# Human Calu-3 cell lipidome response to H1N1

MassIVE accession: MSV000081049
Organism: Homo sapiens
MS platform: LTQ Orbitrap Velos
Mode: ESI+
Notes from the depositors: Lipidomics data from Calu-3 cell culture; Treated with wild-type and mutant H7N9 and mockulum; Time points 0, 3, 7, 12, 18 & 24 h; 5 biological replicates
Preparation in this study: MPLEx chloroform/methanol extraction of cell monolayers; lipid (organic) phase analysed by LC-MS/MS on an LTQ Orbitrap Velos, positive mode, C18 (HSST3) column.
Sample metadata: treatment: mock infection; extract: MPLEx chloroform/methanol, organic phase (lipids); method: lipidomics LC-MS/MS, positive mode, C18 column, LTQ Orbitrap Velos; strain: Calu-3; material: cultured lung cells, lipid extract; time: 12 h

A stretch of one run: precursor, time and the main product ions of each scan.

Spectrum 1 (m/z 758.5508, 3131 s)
peaks = [
    (183.9969, 100),
    (185.0674, 13),
    (186.1073, 9),
    (699.6378, 4)
]

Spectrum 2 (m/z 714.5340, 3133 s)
peaks = [
    (184.0476, 100),
    (573.6052, 10),
    (654.6270, 5),
    (655.7019, 5)
]

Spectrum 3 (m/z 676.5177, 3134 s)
peaks = [
    (183.9791, 100),
    (450.2793, 3),
    (466.4041, 4),
    (658.5830, 6)
]

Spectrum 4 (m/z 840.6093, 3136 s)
peaks = [
    (184.1044, 100),
    (238.0309, 8),
    (554.4370, 11),
    (556.3555, 10),
    (612.4137, 12),
    (636.8704, 8),
    (653.6303, 8),
    (654.6262, 17),
    (655.6780, 49),
    (657.2372, 8),
    (703.7177, 12),
    (713.2715, 9),
    (724.6470, 12),
    (755.6360, 58),
    (781.6938, 51),
    (822.7775, 72),
    (823.5630, 20),
    (831.4783, 8)
]

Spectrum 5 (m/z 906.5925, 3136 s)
peaks = [
    (504.5669, 24),
    (519.3427, 26),
    (589.7125, 27),
    (605.6573, 32),
    (645.7154, 60),
    (728.5065, 42),
    (736.3734, 24),
    (783.5914, 29),
    (846.4923, 50),
    (847.7852, 64),
    (848.3958, 27),
    (861.9457, 28),
    (865.1807, 42),
    (870.6758, 29),
    (887.7832, 47),
    (888.6901, 100),
    (889.7207, 31),
    (898.9084, 36)
]

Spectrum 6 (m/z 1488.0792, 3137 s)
peaks = [
    (706.5525, 83),
    (720.6017, 10),
    (732.5997, 5),
    (756.6175, 9),
    (782.5909, 100),
    (783.5531, 5),
    (796.6287, 14),
    (889.6093, 4),
    (965.6440, 6),
    (1429.0845, 6)
]

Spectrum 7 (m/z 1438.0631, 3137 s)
peaks = [
    (706.5492, 94),
    (707.5790, 6),
    (720.5825, 13),
    (730.6079, 4),
    (731.6908, 7),
    (732.5942, 100),
    (733.5260, 3),
    (746.5829, 14),
    (889.7091, 7),
    (915.6775, 6),
    (1379.0099, 5)
]

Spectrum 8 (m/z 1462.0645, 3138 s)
peaks = [
    (706.5784, 99),
    (720.5819, 13),
    (729.5535, 3),
    (730.6614, 5),
    (732.6200, 7),
    (755.6357, 4),
    (756.5809, 100),
    (757.5955, 4),
    (770.6128, 17),
    (889.6814, 4),
    (915.6559, 6),
    (939.6233, 5),
    (1403.1180, 6)
]

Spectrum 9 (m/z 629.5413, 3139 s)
peaks = [
    (91.0530, 10),
    (93.0686, 34),
    (95.0842, 78),
    (97.0998, 25),
    (107.0840, 27),
    (109.0997, 46),
    (111.1151, 14),
    (119.0840, 10),
    (121.0994, 38),
    (123.1151, 26),
    (131.0837, 10),
    (135.1148, 22),
    (137.1305, 10),
    (159.1141, 10),
    (163.1457, 12),
    (267.2645, 10),
    (341.3001, 84),
    (629.5409, 100)
]

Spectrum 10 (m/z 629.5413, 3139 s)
peaks = [
    (271.2530, 6),
    (339.2981, 13),
    (341.3202, 100),
    (342.3100, 5),
    (345.2649, 12)
]

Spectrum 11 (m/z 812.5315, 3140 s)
peaks = [
    (184.0804, 16),
    (208.0622, 16),
    (383.2287, 6),
    (428.4364, 9),
    (482.1923, 7),
    (535.7794, 11),
    (546.2832, 10),
    (558.5482, 7),
    (584.5657, 19),
    (627.5666, 12),
    (645.7851, 6),
    (700.6207, 8),
    (714.7129, 16),
    (725.6129, 20),
    (753.5433, 32),
    (754.5447, 7),
    (756.3765, 8),
    (794.6284, 100)
]

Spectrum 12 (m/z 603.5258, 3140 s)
peaks = [
    (93.0686, 17),
    (95.0843, 88),
    (97.0999, 33),
    (107.0841, 18),
    (109.0997, 58),
    (111.1153, 17),
    (121.0994, 35),
    (123.1151, 33),
    (133.0992, 12),
    (135.1149, 29),
    (137.1304, 14),
    (149.1302, 16),
    (161.1302, 9),
    (163.1458, 8),
    (247.2380, 8),
    (263.2330, 14),
    (265.2486, 18),
    (603.5256, 100)
]

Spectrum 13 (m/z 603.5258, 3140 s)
peaks = [
    (163.1767, 9),
    (177.2072, 10),
    (179.1625, 8),
    (191.2286, 11),
    (235.2639, 8),
    (245.2477, 16),
    (247.2658, 15),
    (249.2364, 15),
    (263.1507, 88),
    (265.2126, 97),
    (266.2475, 13),
    (267.1902, 40),
    (319.2577, 67),
    (321.3483, 29),
    (339.3571, 36),
    (341.3409, 100),
    (529.5428, 49),
    (547.6508, 14)
]

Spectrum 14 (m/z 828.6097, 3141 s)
peaks = [
    (184.0466, 17),
    (305.9725, 4),
    (450.3741, 5),
    (478.3621, 3),
    (479.5301, 5),
    (600.5146, 8),
    (645.6431, 18),
    (768.4271, 17),
    (769.5139, 100),
    (770.6057, 7),
    (810.6758, 7)
]

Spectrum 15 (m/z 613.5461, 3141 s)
peaks = [
    (91.0530, 100),
    (93.0688, 28),
    (95.0844, 43),
    (105.0684, 23),
    (107.0842, 28),
    (119.0840, 41),
    (121.0991, 25),
    (131.0840, 22),
    (133.0994, 32),
    (135.1152, 20),
    (147.1147, 21),
    (255.2284, 36),
    (256.2321, 23),
    (283.2589, 31),
    (284.2634, 21),
    (501.2337, 24),
    (520.5015, 47),
    (521.5059, 35)
]

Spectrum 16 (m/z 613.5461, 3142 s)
peaks = [
    (157.0422, 8),
    (171.0589, 9),
    (185.1073, 7),
    (199.1413, 7),
    (201.1942, 7),
    (203.1685, 27),
    (213.0396, 6),
    (241.1408, 6),
    (253.2320, 7),
    (269.1699, 100),
    (271.2140, 16),
    (287.2593, 27),
    (309.3192, 22),
    (343.2237, 6),
    (381.3979, 14),
    (423.4113, 7),
    (557.4217, 15),
    (595.6879, 7)
]

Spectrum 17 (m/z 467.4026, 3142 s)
peaks = [
    (95.0843, 62),
    (97.0999, 10),
    (109.0996, 21),
    (111.1152, 3),
    (123.1151, 12),
    (137.1305, 18),
    (151.1461, 2),
    (155.1406, 46),
    (221.2233, 3),
    (239.2332, 14),
    (467.4020, 100)
]

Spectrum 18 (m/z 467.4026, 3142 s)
peaks = [
    (109.1435, 9),
    (123.1170, 25),
    (125.1108, 5),
    (152.9354, 5),
    (155.1394, 100),
    (156.1787, 12),
    (306.0800, 15),
    (324.1215, 5),
    (352.8255, 23),
    (380.7151, 19),
    (407.2078, 11),
    (411.0386, 10),
    (423.3835, 7),
    (436.4115, 14),
    (443.0421, 28),
    (451.3095, 10)
]

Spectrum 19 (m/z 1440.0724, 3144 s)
peaks = [
    (706.5962, 75),
    (707.5840, 87),
    (708.5797, 18),
    (720.6249, 12),
    (721.6154, 13),
    (722.6504, 3),
    (732.6000, 77),
    (733.5908, 100),
    (734.5890, 27),
    (746.6110, 13),
    (747.6072, 15),
    (889.5331, 4),
    (890.6272, 7),
    (915.6443, 4),
    (916.6893, 7),
    (1380.0653, 8),
    (1381.1187, 4)
]

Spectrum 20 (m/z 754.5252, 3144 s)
peaks = [
    (146.9798, 87),
    (184.0707, 27),
    (549.4802, 42),
    (571.4612, 100),
    (695.4526, 69),
    (754.5256, 46)
]

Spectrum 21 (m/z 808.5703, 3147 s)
peaks = [
    (183.9873, 100),
    (184.9918, 7),
    (546.4856, 4),
    (626.5923, 3),
    (646.7025, 6),
    (749.6116, 13)
]

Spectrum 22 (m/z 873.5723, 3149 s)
peaks = [
    (283.0933, 12),
    (284.0350, 5),
    (284.7718, 4),
    (465.5387, 7),
    (509.3375, 5),
    (567.1331, 4),
    (587.4481, 5),
    (591.8022, 8),
    (611.7776, 6),
    (613.6453, 100),
    (614.7660, 10),
    (688.8246, 19),
    (691.2758, 6),
    (786.4448, 4),
    (814.4910, 8),
    (843.8051, 4),
    (855.1653, 4),
    (857.3772, 6)
]

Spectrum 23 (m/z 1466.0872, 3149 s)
peaks = [
    (732.6630, 96),
    (733.5991, 100),
    (734.5577, 21),
    (746.6147, 13),
    (747.6063, 17),
    (915.6434, 4),
    (916.6646, 7),
    (1406.1769, 4)
]

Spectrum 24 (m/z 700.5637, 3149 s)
peaks = [
    (146.9788, 3),
    (184.0703, 17),
    (252.2642, 11),
    (264.2644, 100),
    (282.2749, 14),
    (520.5007, 6),
    (641.4421, 5)
]

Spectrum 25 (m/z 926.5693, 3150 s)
peaks = [
    (255.2093, 8),
    (283.0645, 7),
    (365.2915, 8),
    (460.2957, 14),
    (544.3126, 14),
    (557.2667, 12),
    (644.7819, 11),
    (658.4441, 10),
    (666.7008, 34),
    (681.9496, 13),
    (732.5239, 49),
    (738.8464, 8),
    (793.7799, 13),
    (832.5161, 9),
    (886.5304, 8),
    (897.1267, 7),
    (907.8264, 12),
    (908.5594, 100)
]

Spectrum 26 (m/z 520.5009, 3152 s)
peaks = [
    (252.2648, 13),
    (264.2646, 100),
    (282.2748, 20),
    (502.4903, 4),
    (520.5000, 5)
]

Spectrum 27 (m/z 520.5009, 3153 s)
peaks = [
    (264.3287, 64),
    (265.2790, 7),
    (282.3026, 29),
    (413.1777, 6),
    (415.3944, 4),
    (426.3562, 7),
    (502.5226, 100)
]

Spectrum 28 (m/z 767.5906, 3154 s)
peaks = [
    (184.0128, 100),
    (185.1050, 10),
    (211.1924, 16),
    (285.2295, 10),
    (293.2144, 22),
    (303.3422, 10),
    (321.2781, 17),
    (349.4089, 24),
    (401.3014, 9),
    (429.2813, 6),
    (447.2206, 6),
    (457.3384, 11),
    (475.3849, 18),
    (485.4557, 14),
    (557.4155, 6),
    (631.7671, 54),
    (708.4272, 16),
    (711.5369, 34)
]

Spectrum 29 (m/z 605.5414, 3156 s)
peaks = [
    (93.0688, 4),
    (95.0843, 47),
    (97.0999, 24),
    (107.0841, 4),
    (109.0997, 35),
    (111.1153, 12),
    (121.0995, 12),
    (123.1151, 17),
    (135.1148, 13),
    (137.1305, 7),
    (149.1303, 8),
    (165.1612, 5),
    (239.2335, 6),
    (247.2387, 4),
    (265.2486, 10),
    (267.2650, 4),
    (293.2795, 9),
    (605.5416, 100)
]

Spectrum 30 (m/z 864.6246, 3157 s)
peaks = [
    (238.2554, 8),
    (263.2734, 8),
    (281.0836, 9),
    (406.3602, 16),
    (408.4313, 18),
    (500.2296, 31),
    (540.7218, 60),
    (566.2745, 27),
    (679.6229, 20),
    (702.7181, 13),
    (766.7427, 36),
    (790.8988, 28),
    (804.5657, 22),
    (805.5717, 100),
    (807.5597, 21),
    (808.5372, 26),
    (829.7284, 11),
    (846.9243, 57)
]

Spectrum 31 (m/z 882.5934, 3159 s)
peaks = [
    (183.9933, 100),
    (271.1174, 30),
    (462.4265, 34),
    (476.3441, 26),
    (498.3641, 79),
    (525.3712, 27),
    (597.6121, 46),
    (603.6681, 32),
    (605.8591, 41),
    (622.7477, 26),
    (626.6644, 53),
    (636.7231, 55),
    (676.4924, 51),
    (691.1060, 37),
    (745.6844, 46),
    (822.5238, 85),
    (823.6771, 83),
    (864.7122, 69)
]

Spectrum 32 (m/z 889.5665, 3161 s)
peaks = [
    (243.0129, 10),
    (252.9741, 6),
    (283.0690, 100),
    (283.9147, 26),
    (284.9634, 22),
    (308.0642, 6),
    (312.1577, 7),
    (339.2103, 13),
    (565.6228, 6),
    (612.9280, 18),
    (617.9299, 11),
    (625.6072, 6),
    (627.7994, 11),
    (629.5374, 48),
    (645.5075, 10),
    (658.6472, 7),
    (704.4175, 6),
    (853.5870, 15)
]

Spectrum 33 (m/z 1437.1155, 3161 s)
peaks = [
    (703.6085, 6),
    (704.7006, 8),
    (705.5760, 60),
    (719.6945, 3),
    (732.5911, 89),
    (733.6008, 9),
    (734.4308, 3),
    (746.5842, 16),
    (856.5022, 3),
    (888.7318, 4),
    (915.5707, 100),
    (916.6826, 9),
    (917.6523, 3)
]

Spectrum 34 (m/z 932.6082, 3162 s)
peaks = [
    (287.0461, 45),
    (338.3480, 42),
    (349.1727, 21),
    (439.2827, 30),
    (502.6958, 26),
    (603.4578, 21),
    (611.6818, 22),
    (627.5852, 25),
    (647.2700, 27),
    (732.5074, 61),
    (770.5363, 19),
    (781.8761, 90),
    (811.7872, 19),
    (872.7297, 49),
    (874.6664, 100),
    (888.9918, 36),
    (889.7329, 21),
    (914.7343, 74)
]

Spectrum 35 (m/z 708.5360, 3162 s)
peaks = [
    (184.0705, 100),
    (185.0741, 26),
    (186.0748, 12)
]

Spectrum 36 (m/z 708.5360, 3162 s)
peaks = [
    (184.0089, 100),
    (184.9676, 33),
    (185.9695, 11),
    (652.3690, 3),
    (690.6672, 3)
]

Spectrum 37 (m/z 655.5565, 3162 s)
peaks = [
    (91.0530, 78),
    (93.0686, 48),
    (95.0843, 100),
    (97.0999, 29),
    (105.0684, 63),
    (107.0841, 29),
    (109.0997, 57),
    (117.0682, 19),
    (119.0839, 66),
    (121.0994, 28),
    (123.1151, 25),
    (131.0837, 29),
    (133.0992, 46),
    (135.1147, 13),
    (145.0990, 18),
    (147.1146, 27),
    (203.1762, 19),
    (655.5576, 14)
]

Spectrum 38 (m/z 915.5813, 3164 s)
peaks = [
    (104.1060, 5),
    (184.0704, 100),
    (297.2543, 10),
    (315.2628, 13),
    (341.2997, 21),
    (371.2899, 25),
    (655.5542, 16)
]

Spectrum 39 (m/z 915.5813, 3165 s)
peaks = [
    (371.3579, 9),
    (575.3698, 4),
    (655.5682, 100),
    (673.7764, 3),
    (686.6661, 3),
    (732.6818, 23),
    (897.7916, 10),
    (898.6642, 4)
]

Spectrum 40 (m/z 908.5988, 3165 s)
peaks = [
    (184.1977, 8),
    (287.0925, 8),
    (360.1546, 11),
    (409.3251, 10),
    (431.0780, 9),
    (500.6738, 11),
    (616.3506, 13),
    (638.6761, 9),
    (701.6167, 7),
    (707.7018, 7),
    (744.5309, 11),
    (746.7905, 10),
    (794.5441, 11),
    (849.5275, 100),
    (850.5117, 18),
    (873.7499, 9),
    (890.7910, 33),
    (891.7375, 18)
]

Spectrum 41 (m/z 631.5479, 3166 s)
peaks = [
    (91.0529, 16),
    (93.0687, 52),
    (94.0722, 18),
    (95.0843, 100),
    (96.0877, 29),
    (97.0998, 37),
    (107.0841, 40),
    (109.0997, 54),
    (110.1030, 14),
    (111.1153, 15),
    (121.0995, 43),
    (122.1028, 15),
    (123.1152, 26),
    (135.1147, 29),
    (341.3002, 39),
    (342.3038, 78),
    (343.3064, 48),
    (631.5491, 53)
]

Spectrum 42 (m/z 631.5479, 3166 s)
peaks = [
    (265.3253, 3),
    (271.1741, 6),
    (272.2496, 6),
    (273.2960, 7),
    (277.2633, 3),
    (293.3040, 4),
    (341.3653, 42),
    (342.2960, 100),
    (343.2796, 60),
    (346.2586, 8),
    (389.3623, 6),
    (613.6774, 9)
]

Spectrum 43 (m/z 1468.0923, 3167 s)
peaks = [
    (732.5868, 43),
    (733.5740, 83),
    (734.5957, 100),
    (735.5820, 55),
    (736.5791, 23),
    (746.5925, 6),
    (747.5931, 11),
    (748.6086, 14),
    (749.5946, 10),
    (916.6395, 6),
    (917.7313, 6),
    (918.6985, 5),
    (1408.1307, 3),
    (1409.0295, 5)
]

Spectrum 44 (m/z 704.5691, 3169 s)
peaks = [
    (183.9552, 100),
    (185.0382, 14),
    (544.9199, 3),
    (686.5331, 17)
]

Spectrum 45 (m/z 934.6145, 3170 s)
peaks = [
    (355.3986, 3),
    (407.2704, 3),
    (533.3772, 4),
    (629.6393, 100),
    (678.6177, 5),
    (680.2808, 4),
    (705.7491, 3),
    (794.5126, 5),
    (836.3132, 4),
    (863.8215, 4),
    (889.5089, 8),
    (898.7979, 5),
    (915.9460, 4),
    (916.8040, 11),
    (917.5458, 7),
    (918.4298, 3)
]

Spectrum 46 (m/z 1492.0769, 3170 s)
peaks = [
    (732.5890, 85),
    (733.5969, 55),
    (734.6543, 28),
    (735.6176, 4),
    (746.6679, 8),
    (747.6247, 13),
    (748.6329, 8),
    (758.6390, 18),
    (759.6350, 43),
    (760.6609, 100),
    (761.6165, 29),
    (772.7546, 4),
    (773.8061, 4),
    (774.7089, 13),
    (775.5724, 7),
    (916.6989, 7),
    (1433.2275, 6),
    (1434.1038, 5)
]

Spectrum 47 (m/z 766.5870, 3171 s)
peaks = [
    (184.0602, 100),
    (211.2530, 6),
    (290.3439, 4),
    (387.7642, 6),
    (525.2736, 6),
    (526.2838, 4),
    (581.4304, 4),
    (613.5339, 7),
    (622.6765, 4),
    (631.8850, 17),
    (646.3495, 3),
    (668.5903, 8),
    (707.5023, 26),
    (708.3295, 7),
    (748.6251, 16),
    (749.5690, 17),
    (751.6699, 4)
]

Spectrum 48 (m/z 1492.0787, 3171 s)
peaks = [
    (732.6299, 94),
    (733.5806, 87),
    (734.7385, 19),
    (746.6695, 20),
    (747.7083, 14),
    (748.7084, 4),
    (757.7156, 7),
    (758.5985, 80),
    (759.5912, 100),
    (760.5967, 49),
    (772.6412, 13),
    (773.6827, 10),
    (915.7000, 7),
    (916.7291, 6),
    (941.5209, 4),
    (942.7316, 5),
    (1432.1179, 10),
    (1433.1582, 5)
]

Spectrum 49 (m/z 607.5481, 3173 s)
peaks = [
    (95.0843, 32),
    (96.0875, 13),
    (97.0998, 16),
    (98.1031, 7),
    (109.0996, 21),
    (110.1030, 10),
    (111.1152, 8),
    (112.1186, 5),
    (121.0994, 10),
    (122.1028, 6),
    (123.1151, 10),
    (124.1183, 6),
    (135.1148, 10),
    (136.1181, 5),
    (149.1302, 5),
    (265.2489, 5),
    (266.2518, 10),
    (607.5479, 100)
]

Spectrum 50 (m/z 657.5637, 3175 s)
peaks = [
    (91.0530, 70),
    (93.0686, 38),
    (95.0842, 100),
    (96.0875, 34),
    (97.0998, 31),
    (105.0683, 60),
    (106.0718, 23),
    (107.0841, 25),
    (109.0996, 56),
    (110.1031, 27),
    (119.0839, 63),
    (120.0870, 30),
    (121.0995, 25),
    (123.1150, 30),
    (131.0839, 25),
    (133.0992, 47),
    (134.1024, 23),
    (657.5617, 92)
]

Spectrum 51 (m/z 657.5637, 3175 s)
peaks = [
    (145.1269, 21),
    (201.1440, 23),
    (202.1606, 20),
    (203.1355, 33),
    (204.1434, 34),
    (215.1417, 20),
    (256.1936, 17),
    (268.3311, 20),
    (298.2409, 24),
    (315.3034, 26),
    (316.2599, 19),
    (341.3231, 44),
    (342.3489, 73),
    (343.3513, 33),
    (354.3645, 24),
    (371.2515, 57),
    (372.2851, 100),
    (373.2601, 88)
]

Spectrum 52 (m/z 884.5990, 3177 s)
peaks = [
    (184.0052, 67),
    (283.2057, 79),
    (284.3156, 51),
    (480.3625, 73),
    (592.4113, 51),
    (624.6422, 40),
    (629.8100, 54),
    (641.6517, 63),
    (699.7092, 87),
    (724.8459, 83),
    (725.8350, 71),
    (743.8132, 65),
    (744.8434, 48),
    (757.6426, 47),
    (772.6406, 36),
    (825.0240, 100),
    (861.5690, 47),
    (867.7059, 39)
]

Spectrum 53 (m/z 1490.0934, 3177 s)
peaks = [
    (732.6294, 98),
    (733.5736, 9),
    (746.6528, 16),
    (756.6296, 7),
    (757.6664, 10),
    (758.6356, 100),
    (759.3127, 3),
    (772.6694, 15),
    (915.6376, 6),
    (941.7094, 5),
    (1431.2628, 5)
]

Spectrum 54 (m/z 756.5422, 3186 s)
peaks = [
    (183.9813, 43),
    (571.5837, 3),
    (572.5545, 16),
    (573.5426, 11),
    (695.6616, 10),
    (696.4878, 100),
    (697.4747, 59)
]

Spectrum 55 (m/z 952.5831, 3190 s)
peaks = [
    (262.2759, 24),
    (459.2740, 15),
    (605.6720, 22),
    (610.7362, 23),
    (621.4464, 15),
    (692.8214, 35),
    (693.5980, 12),
    (722.8025, 20),
    (747.4468, 12),
    (758.6575, 100),
    (770.4615, 11),
    (781.6331, 19),
    (794.1344, 17),
    (909.5715, 12),
    (920.5654, 16),
    (933.6530, 14),
    (934.8892, 38),
    (935.7266, 30)
]

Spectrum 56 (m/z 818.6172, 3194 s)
peaks = [
    (184.0251, 72),
    (185.0127, 12),
    (500.3842, 7),
    (536.2511, 11),
    (605.6533, 35),
    (606.7054, 12),
    (631.6782, 11),
    (632.5661, 7),
    (633.7015, 61),
    (635.6051, 13),
    (676.6272, 8),
    (677.6758, 26),
    (759.5801, 100),
    (760.7365, 77),
    (780.5387, 17),
    (782.0658, 9),
    (790.1561, 11),
    (800.6504, 46)
]

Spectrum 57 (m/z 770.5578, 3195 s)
peaks = [
    (183.9531, 100),
    (185.9594, 3),
    (219.1115, 4),
    (508.3887, 4),
    (552.4022, 5),
    (563.5079, 4),
    (576.1112, 3),
    (607.8016, 3),
    (711.4642, 84),
    (752.8212, 3)
]

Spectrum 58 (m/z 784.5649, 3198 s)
peaks = [
    (184.0480, 100),
    (185.0126, 26),
    (186.0577, 11),
    (725.6177, 8)
]

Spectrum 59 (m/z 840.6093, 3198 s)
peaks = [
    (184.0266, 10),
    (459.4221, 9),
    (473.4075, 14),
    (476.4904, 36),
    (504.5406, 24),
    (575.5365, 33),
    (586.2991, 26),
    (622.6066, 10),
    (633.8046, 8),
    (655.6775, 20),
    (657.3381, 20),
    (699.5184, 33),
    (753.2677, 17),
    (780.7115, 100),
    (781.6454, 31),
    (784.6863, 12),
    (794.4773, 11),
    (823.1700, 34)
]

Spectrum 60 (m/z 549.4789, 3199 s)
peaks = [
    (93.0686, 14),
    (95.0842, 100),
    (97.0999, 35),
    (107.0840, 13),
    (109.0997, 63),
    (111.1153, 23),
    (121.0994, 45),
    (123.1151, 33),
    (135.1148, 40),
    (137.1304, 17),
    (149.1302, 15),
    (151.1455, 6),
    (211.2019, 9),
    (219.2069, 6),
    (237.2174, 15),
    (239.2329, 7),
    (265.2477, 8),
    (549.4794, 75)
]
